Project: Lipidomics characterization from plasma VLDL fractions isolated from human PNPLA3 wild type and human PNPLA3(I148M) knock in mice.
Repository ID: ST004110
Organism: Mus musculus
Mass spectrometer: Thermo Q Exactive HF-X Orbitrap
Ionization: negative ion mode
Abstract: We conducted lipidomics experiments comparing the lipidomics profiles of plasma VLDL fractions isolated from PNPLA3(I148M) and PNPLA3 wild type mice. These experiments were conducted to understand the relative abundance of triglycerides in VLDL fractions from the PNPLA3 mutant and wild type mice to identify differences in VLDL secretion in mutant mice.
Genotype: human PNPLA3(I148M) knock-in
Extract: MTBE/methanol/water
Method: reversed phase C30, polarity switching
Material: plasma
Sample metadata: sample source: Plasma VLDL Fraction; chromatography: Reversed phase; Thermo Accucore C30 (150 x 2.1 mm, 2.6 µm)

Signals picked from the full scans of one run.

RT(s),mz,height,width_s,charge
1451,300.9761,8.4e4,24,-
1451,514.9212,8.3e4,18,-
1451,213.0990,7.5e4,19,-
1451,208.0494,7.5e4,16,-
1452,486.4231,1.1e5,6,-
1453,466.9448,1.2e5,29,-
1453,852.9647,9.9e4,36,-
1453,525.4712,7.0e4,7,-
1454,426.9512,1.1e5,31,-
1454,492.8565,7.4e4,5,-
1455,484.9552,1.4e5,37,-
1455,253.0890,1.2e5,33,-
1455,371.1686,1.0e5,15,-
1455,710.6497,8.9e4,8,-
1455,329.1584,1.3e5,25,-
1455,594.9637,1.1e5,73,-
1455,442.8946,1.0e5,24,-
1455,508.8940,1.0e5,8,-
1455,262.9894,7.1e4,5,-
1455,221.1543,6.9e4,4,-
1455,521.9145,6.8e4,6,-
1456,224.8739,1.1e5,4,-
1457,756.9454,9.3e4,6,-
1457,539.5054,9.3e4,21,-
1458,514.4548,1.2e5,14,-
1458,482.4662,1.1e5,13,-
1458,286.1160,9.3e4,28,-
1458,315.1427,6.8e4,6,-
1459,807.7811,1.1e5,13,-
1459,737.5818,1.0e5,17,-
1459,565.5571,8.7e4,10,-
1460,248.8286,1.1e5,25,-
1460,542.4861,9.6e4,17,-
1460,249.1498,8.9e4,7,-
1461,597.5458,1.4e5,18,-
1462,230.0414,1.1e5,58,-
1462,529.4723,9.7e4,31,-
1462,593.5886,8.3e4,26,-
1462,400.1087,7.4e4,7,-
1462,202.9179,7.1e4,9,-
1462,310.9311,1.4e5,79,-
1462,317.9655,1.2e5,28,-
1462,458.8948,1.1e5,31,-
1462,579.5727,8.8e4,26,-
1462,606.8488,8.5e4,6,-
1462,402.9853,8.1e4,13,-
1462,542.8554,8.0e4,19,-
1463,225.8970,1.2e5,38,-
1463,625.5774,1.1e5,44,-
1463,333.9386,1.0e5,8,-
1463,219.0984,8.4e4,5,-
1464,471.4045,1.6e5,77,-
1464,249.0099,1.5e5,8,-
1464,570.8903,1.3e5,54,-
1464,317.0824,1.1e5,19,-
1464,200.9190,1.0e5,31,-
1464,492.8561,7.5e4,5,-
1465,371.9014,1.4e5,26,-
1465,572.8877,1.1e5,20,-
1465,212.9876,7.3e4,10,-
1466,472.9361,1.2e5,58,-
1466,835.8119,1.0e5,17,-
1466,384.0838,9.7e4,14,-
1466,525.4710,8.5e4,7,-
1466,565.5573,8.3e4,9,-
1467,248.7301,1.4e5,37,-
1467,331.1126,1.1e5,9,-
1467,267.0105,9.6e4,8,-
1467,249.2139,9.5e4,6,-
1468,236.9299,1.1e5,13,-
1469,710.6505,1.0e5,17,-
1469,259.1050,7.1e4,5,-
1469,394.9758,7.1e4,8,-
1469,273.1205,1.5e5,34,-
1469,385.9393,8.8e4,10,-
1469,341.1084,8.7e4,7,-
1469,570.5172,7.0e4,3,-
1470,344.0910,1.1e5,34,-
1470,249.1180,1.0e5,25,-
1470,557.5039,8.3e4,18,-
1471,719.5871,1.0e5,13,-
1471,269.1401,9.6e4,28,-
1471,426.4043,6.1e4,4,-
1472,236.1057,9.8e4,8,-
1472,736.5849,9.2e4,11,-
1472,341.1582,8.3e4,10,-
1472,301.5247,7.9e4,10,-
1473,248.7302,1.4e5,19,-
1473,346.8723,1.3e5,26,-
1473,468.4510,1.0e5,29,-
1473,556.8711,8.8e4,7,-
1473,486.9512,7.4e4,9,-
1473,863.8436,7.2e4,8,-
1474,250.9806,1.2e5,27,-
1474,542.4863,1.1e5,7,-
1475,466.9446,7.6e4,15,-
1476,212.9105,1.2e5,4,-
1476,348.8697,8.1e4,5,-
1476,329.0716,8.9e4,9,-
1477,224.8687,1.5e5,10,-
1477,586.8383,1.3e5,4,-
1477,511.4737,1.2e5,94,-
1477,744.5982,7.6e4,11,-
1478,514.9217,1.2e5,20,-
1478,756.9454,1.0e5,26,-
1478,457.1668,9.1e4,33,-
1478,565.5571,6.7e4,6,-
1479,249.0232,8.9e4,6,-
1479,227.1152,6.7e4,12,-
1480,310.9311,1.3e5,21,-
1480,367.9070,1.1e5,26,-
1480,249.1497,9.7e4,13,-
1480,227.0927,6.4e4,6,-
1481,375.1642,1.1e5,14,-
1481,385.1344,9.3e4,9,-
1481,294.0976,7.1e4,10,-
1481,229.1308,6.9e4,9,-
1481,402.9849,6.6e4,13,-
1482,253.0891,9.7e4,9,-
1482,221.1546,7.7e4,10,-
1482,229.1081,7.4e4,12,-
1483,314.1090,9.7e4,13,-
1483,578.8697,9.1e4,14,-
1483,593.5889,7.2e4,6,-
1483,484.9550,1.1e5,37,-
1483,482.4666,9.2e4,21,-
1483,378.9186,7.9e4,9,-
1483,489.9298,5.8e4,8,-
1484,264.9344,1.3e5,39,-
1484,702.5877,1.1e5,14,-
1484,525.4713,1.1e5,11,-
1484,331.1129,1.1e5,19,-
1484,248.8294,1.0e5,26,-
1484,250.1600,1.0e5,33,-
1484,588.8351,8.9e4,14,-
1485,224.8706,1.9e5,66,-
1485,779.7493,1.4e5,37,-
1485,257.1256,1.0e5,8,-
1485,358.0871,9.4e4,14,-
1485,752.7217,8.7e4,4,-
1485,421.9426,8.1e4,9,-
1485,327.0931,8.1e4,8,-
1485,362.9415,7.4e4,7,-
1485,249.2189,7.2e4,7,-
1485,212.9880,7.0e4,15,-
1485,458.8945,7.0e4,9,-
1486,249.2138,9.8e4,18,-
1486,490.8588,8.4e4,7,-
1486,891.8757,8.3e4,5,-
1486,237.0875,7.4e4,12,-
1487,507.2078,2.0e5,9,-
1487,710.6496,9.1e4,4,-
1488,426.9851,1.1e5,64,-
1488,521.9154,1.1e5,10,-
1488,492.8561,8.3e4,22,-
1489,814.6018,1.7e5,34,-
1489,304.1267,1.2e5,15,-
1489,529.4727,9.5e4,15,-
1489,203.0204,7.0e4,4,-
1490,625.5774,1.4e5,48,-
1490,522.9104,1.0e5,7,-
1490,510.8825,1.0e5,10,-
1490,793.6299,1.4e5,37,-
1490,713.6208,1.2e5,72,-
1490,323.0362,8.5e4,10,-
1491,620.8649,1.2e5,18,-
1491,386.1299,1.2e5,57,-
1491,719.5871,7.5e4,10,-
1492,314.1090,1.0e5,11,-
1492,440.4199,9.5e4,10,-
1492,258.1214,8.6e4,21,-
1493,262.0751,2.2e5,18,-
1493,243.0603,1.3e5,99,-
1493,565.5570,1.3e5,32,-
1493,807.7808,1.1e5,33,1
1493,247.7949,9.7e4,36,-
1493,297.1533,7.8e4,10,-
1493,385.9393,7.7e4,8,-
1493,202.9179,7.4e4,10,-
1494,357.1153,1.4e5,9,-
1494,301.5258,9.6e4,33,-
1494,506.8713,9.1e4,6,-
1495,736.5867,9.6e4,23,-
1495,457.1672,8.9e4,6,-
1495,250.9644,7.7e4,13,-
1496,414.1248,1.6e5,59,-
1496,315.0820,1.2e5,117,-
1496,348.8698,1.2e5,6,-
1496,727.6004,7.3e4,7,-
1497,346.8724,1.3e5,9,-
1497,863.8444,1.1e5,14,-
1497,365.1350,9.8e4,7,-
1497,852.9653,9.2e4,28,-
1497,221.1543,8.6e4,7,-
1497,500.9066,1.3e5,53,-
1497,471.9429,7.0e4,14,-
1498,472.9361,1.3e5,20,-
1499,457.3889,1.7e5,66,-
1499,213.0990,1.1e5,54,-
1499,492.8563,1.0e5,13,-
1499,249.1166,9.8e4,20,-
1499,468.4508,9.7e4,17,-
1499,572.8876,9.1e4,39,-
1499,243.1029,8.4e4,16,-
1500,486.9520,1.0e5,13,-
1500,294.9536,9.9e4,15,-
1500,458.8943,7.2e4,10,-
1501,219.0984,1.1e5,33,-
1501,544.9669,1.1e5,23,-
1502,224.8739,1.9e5,17,-
1503,500.9066,9.8e4,16,-
1503,378.9188,9.6e4,3,-
1503,579.5726,7.3e4,5,-
1503,572.8226,7.2e4,3,-
1504,756.9457,1.2e5,17,-
1504,557.5033,1.1e5,14,-
1504,313.0466,1.1e5,48,-
1504,840.9458,1.1e5,16,-
1504,269.1398,9.9e4,4,-
1504,361.1481,9.5e4,3,-
1504,551.5416,1.1e5,8,-
1504,297.0818,1.1e5,16,-
1504,486.4236,1.0e5,18,-
1504,244.1067,1.0e5,27,-
1504,384.0835,8.3e4,3,-
1505,264.0947,6.9e4,10,-
1506,835.8123,1.0e5,31,-
1506,247.7948,1.0e5,19,-
1507,542.4860,1.2e5,30,-
1508,485.1620,1.0e5,6,-
1508,400.1090,8.5e4,13,-
1508,724.8735,7.2e4,13,-
1509,273.1206,1.3e5,45,-
1509,542.8547,1.2e5,10,-
1509,385.9393,1.2e5,21,-
1509,597.5457,1.1e5,19,-
1509,371.1687,9.0e4,11,-
1510,793.6305,1.3e5,18,-
1510,514.4548,1.1e5,46,-
1510,426.9851,9.7e4,7,-
1510,506.8717,9.7e4,10,-
1510,593.5884,7.2e4,11,-
1510,494.9706,6.8e4,10,-
1511,838.9484,1.4e5,94,-
1511,529.4729,1.0e5,8,-
1511,551.5417,9.6e4,9,-
1511,840.9458,9.1e4,9,-
1511,653.6088,9.0e4,18,-
1511,702.5886,7.9e4,11,-
1511,737.5821,7.7e4,15,-
1511,919.9060,7.0e4,5,-
1511,247.0940,1.5e5,15,-
1511,248.8288,1.2e5,32,-
1511,236.1056,1.2e5,34,-
1512,249.1191,1.0e5,14,-
1512,606.8489,9.8e4,11,-
1512,230.0414,9.1e4,20,-
1512,456.8978,8.4e4,6,-
1513,588.8355,8.2e4,7,-
1513,852.9649,7.9e4,5,-
1513,300.9759,7.3e4,6,-
1514,384.0838,8.4e4,8,-
1514,250.9644,7.9e4,11,-
1514,458.8940,7.5e4,7,-
1514,301.0767,7.0e4,11,-
1514,471.1460,6.1e4,6,-
1515,224.8720,1.8e5,10,-
1515,227.1150,9.2e4,12,-
1515,286.1162,9.0e4,7,-
1515,341.1082,7.3e4,9,-
1516,365.1347,8.7e4,20,-
1516,228.9809,5.5e4,6,-
1517,297.0818,7.6e4,15,-
1517,586.9039,7.4e4,5,-
1517,248.7299,6.2e4,18,-
1518,428.1017,9.7e4,8,-
1518,208.0725,9.5e4,52,-
1518,399.1502,9.3e4,22,-
1518,521.9142,7.7e4,18,-
1518,399.9605,7.5e4,9,-
1518,213.0991,1.1e5,9,-
1518,202.9179,1.1e5,15,-
1518,229.1307,9.9e4,11,-
1518,361.1487,8.9e4,7,-
1518,287.1478,8.5e4,8,-
1519,278.1109,1.7e5,15,-
1519,253.0889,1.7e5,7,-
1519,246.1211,1.1e5,16,-
1519,231.0484,8.7e4,75,-
1519,245.1255,7.9e4,4,-
1520,356.1193,1.9e5,6,-
1520,311.0977,1.5e5,6,-
1520,792.8610,1.5e5,4,-
1520,860.8474,1.1e5,4,-
1520,288.1314,1.0e5,4,-
1520,219.1095,9.0e4,11,-
1520,262.1171,8.4e4,4,-
1520,303.1316,7.8e4,11,-
1520,327.0928,7.4e4,11,-
1521,411.1616,2.0e5,9,-
1521,272.1369,1.8e5,6,-
1521,248.9494,1.7e5,6,-
1521,258.1211,1.6e5,7,-
1521,355.1741,1.6e5,5,-
1521,315.1427,1.5e5,9,-
1521,333.1533,1.5e5,6,-
1521,345.1533,1.4e5,5,-
1521,325.1634,1.3e5,5,-
1521,318.1422,1.3e5,5,-
1521,441.1719,1.3e5,8,-
1521,443.2015,1.3e5,4,-
1521,604.8728,1.0e5,5,-
1521,314.1090,1.0e5,23,-
1521,300.1317,1.0e5,7,-
1521,575.8639,1.0e5,6,-
1521,385.1468,9.9e4,7,-
1521,370.1848,9.8e4,6,-
1521,334.8980,9.6e4,5,-
1521,255.1099,9.6e4,13,-
1521,498.9785,9.5e4,7,-
1521,363.0040,9.4e4,9,-
1521,345.1032,9.3e4,12,-
1521,435.8945,9.1e4,10,-
1521,402.8850,8.8e4,11,-
1521,321.1322,8.7e4,5,-
1521,323.1474,8.1e4,4,-
1521,213.0491,7.8e4,4,-
1521,650.8684,7.7e4,6,-
1521,268.9075,7.4e4,6,-
1521,412.8524,7.2e4,11,-
1521,298.1160,7.1e4,5,-
1521,327.1790,6.5e4,5,-
1522,332.9224,2.0e5,6,-
1522,397.1459,1.9e5,7,-
1522,369.1531,1.9e5,6,-
1522,347.1688,1.8e5,7,-
1522,468.8972,1.6e5,5,-
1522,498.9165,1.6e5,5,-
1522,400.9098,1.5e5,5,-
1522,344.1191,1.5e5,10,-
1522,385.1847,1.5e5,5,-
1522,536.8849,1.5e5,5,-
1522,427.2064,1.4e5,5,-
1522,439.1562,1.4e5,5,-
1522,301.1633,1.3e5,7,-
1522,259.1051,1.3e5,9,-
1522,339.1793,1.3e5,5,-
1522,381.1512,1.1e5,15,-
1522,582.8811,1.1e5,9,-
1522,373.1848,1.1e5,5,-
1522,400.1954,1.1e5,5,-
1522,276.1314,1.1e5,5,-
1522,484.1774,1.1e5,4,-
1522,315.1791,1.1e5,7,-
1522,401.1795,9.8e4,5,-
1522,566.9039,9.7e4,5,-
1522,425.1413,9.6e4,8,-
1522,216.1123,9.3e4,8,-
1522,285.9674,9.3e4,7,-
1522,270.1209,9.1e4,6,-
1522,507.8765,8.9e4,11,-
1522,411.2117,8.6e4,4,-
1522,373.1476,8.4e4,8,-
1522,384.1640,8.4e4,5,-
1522,415.2067,8.2e4,4,-
1522,336.8949,6.7e4,5,-
1522,469.1665,6.0e4,6,-
1522,330.8994,5.5e4,4,-
1522,223.9783,5.0e4,10,-
1523,430.9284,2.1e5,6,-
1523,439.8888,2.1e5,7,-
1523,264.9345,2.1e5,5,-
1523,296.1355,2.0e5,5,-
1523,429.1723,2.0e5,9,-
1523,327.1428,1.9e5,7,-
1523,514.8935,1.8e5,7,-
1523,367.9071,1.7e5,15,-
1523,386.1798,1.7e5,4,-
1523,341.1583,1.5e5,10,-
1523,439.2065,1.4e5,5,-
1523,200.9191,1.4e5,13,-
1523,441.1355,1.4e5,10,-
1523,295.0160,1.4e5,8,-
1523,379.1506,1.3e5,11,-
1523,457.2169,1.2e5,6,-
1523,401.1415,1.2e5,11,-
1523,475.8089,1.2e5,7,-
1523,304.1267,1.2e5,20,-
1523,416.1901,1.1e5,4,-
1523,361.1848,1.0e5,6,-
1523,396.8916,1.0e5,4,-
1523,266.9103,1.0e5,33,-
1523,383.1686,1.0e5,8,-
1523,349.1403,9.6e4,7,-
1523,328.9041,9.3e4,8,-
1523,311.1477,8.9e4,7,-
1523,301.1527,8.6e4,4,-
1523,343.9952,7.7e4,6,-
1523,339.1424,6.0e4,5,-
1523,425.1910,5.1e4,6,-
